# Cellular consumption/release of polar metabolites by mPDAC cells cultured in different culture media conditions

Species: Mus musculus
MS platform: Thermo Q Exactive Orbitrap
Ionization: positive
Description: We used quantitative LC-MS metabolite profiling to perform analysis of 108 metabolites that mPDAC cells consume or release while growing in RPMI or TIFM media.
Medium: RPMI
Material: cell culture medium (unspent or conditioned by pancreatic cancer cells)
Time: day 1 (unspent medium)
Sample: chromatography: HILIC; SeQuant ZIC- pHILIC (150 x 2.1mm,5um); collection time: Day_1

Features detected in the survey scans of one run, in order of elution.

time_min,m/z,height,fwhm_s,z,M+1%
5.58,212.165,5.0e4,23,-,-
5.58,237.124,4.7e4,8,-,-
5.58,354.286,4.6e4,20,-,-
5.58,218.103,4.3e4,20,-,-
5.60,312.112,1.8e5,19,-,-
5.60,826.717,7.5e4,17,-,-
5.60,208.109,6.6e4,23,-,-
5.60,256.175,6.5e4,12,-,-
5.60,164.137,6.5e4,19,-,-
5.60,272.151,6.1e4,8,-,-
5.62,192.143,1.4e5,11,-,-
5.62,177.124,8.5e4,28,-,-
5.62,259.138,8.1e4,26,-,-
5.62,266.183,8.1e4,7,-,-
5.62,294.207,7.6e4,10,-,-
5.62,281.169,7.1e4,24,-,-
5.62,388.255,5.2e4,22,-,-
5.62,159.628,5.1e4,20,-,-
5.62,280.156,4.5e4,11,-,-
5.64,116.013,5.4e4,10,-,-
5.66,145.118,2.2e5,19,-,-
5.66,135.115,6.6e4,14,-,-
5.66,169.098,5.9e4,12,-,-
5.66,701.630,5.7e4,17,-,-
5.66,364.343,4.6e4,11,-,-
5.66,668.761,4.4e4,8,-,-
5.68,189.074,2.1e5,13,-,-
5.68,139.098,9.1e4,19,-,-
5.68,424.086,8.6e4,8,-,-
5.68,405.201,6.2e4,26,-,-
5.68,140.119,5.8e4,11,-,-
5.68,141.066,5.0e4,20,-,-
5.70,135.067,1.2e5,14,-,-
5.70,656.893,7.4e4,8,-,-
5.70,86.097,6.7e4,13,-,-
5.70,335.079,6.5e4,6,-,-
5.70,142.123,4.9e4,24,-,-
5.72,149.083,1.3e5,23,-,-
5.72,181.100,4.8e4,11,-,-
5.74,294.138,3.1e5,26,-,-
5.74,233.112,2.3e5,17,-,-
5.74,294.178,1.6e5,12,-,-
5.74,302.148,7.4e4,18,-,-
5.74,319.112,6.3e4,7,-,-
5.74,648.462,4.9e4,10,-,-
5.74,156.139,4.6e4,14,-,-
5.76,216.135,2.1e5,7,-,-
5.76,73.538,1.6e5,20,-,-
5.76,320.109,1.0e5,10,-,-
5.76,398.129,8.3e4,23,-,-
5.76,397.198,8.3e4,13,-,-
5.76,147.081,7.8e4,29,-,-
5.76,296.124,7.1e4,13,-,-
5.76,338.119,7.0e4,23,-,-
5.76,261.160,6.3e4,17,-,-
5.76,71.233,4.8e4,5,-,-
5.78,316.137,4.1e5,24,1,14
5.78,248.150,2.6e5,22,-,-
5.78,372.133,8.3e4,17,-,-
5.78,100.076,6.8e4,20,-,-
5.78,163.089,6.2e4,11,-,-
5.78,215.139,6.0e4,13,-,-
5.78,157.170,5.9e4,24,-,-
5.78,278.248,4.7e4,17,-,-
5.80,274.142,4.7e5,20,-,-
5.80,146.082,1.2e5,28,-,-
5.80,320.152,6.2e4,25,-,-
5.80,332.150,5.7e4,14,-,-
5.80,234.186,4.9e4,14,-,-
5.80,483.409,4.4e4,14,-,-
5.82,230.140,5.6e5,37,1,16
5.82,258.134,5.2e5,25,-,-
5.82,294.173,3.5e5,23,-,-
5.82,934.499,9.6e4,8,-,-
5.82,638.268,9.3e4,7,-,-
5.82,522.873,5.7e4,20,-,-
5.82,213.114,5.6e4,28,-,-
5.84,307.142,5.0e5,13,1,12
5.84,294.169,2.6e5,18,-,-
5.84,189.089,2.3e5,16,-,-
5.84,144.067,1.2e5,13,-,-
5.86,142.070,1.4e5,11,-,-
5.86,142.047,1.3e5,13,-,-
5.86,294.108,9.0e4,22,-,-
5.86,142.076,7.8e4,8,-,-
5.86,184.109,6.8e4,22,-,-
5.86,203.115,6.7e4,17,-,-
5.86,209.202,6.0e4,24,-,-
5.86,136.097,6.0e4,32,-,-
5.86,138.092,5.1e4,16,-,-
5.86,192.160,5.0e4,11,-,-
5.86,142.117,4.9e4,28,-,-
5.88,187.121,1.7e5,12,-,-
5.88,142.080,9.6e4,14,-,-
5.88,256.176,5.5e4,19,-,-
5.90,159.090,5.8e5,14,-,-
5.90,131.163,3.6e5,33,-,-
5.90,322.911,8.5e4,24,-,-
5.92,143.060,6.2e5,14,-,-
5.92,141.060,4.1e5,16,-,-
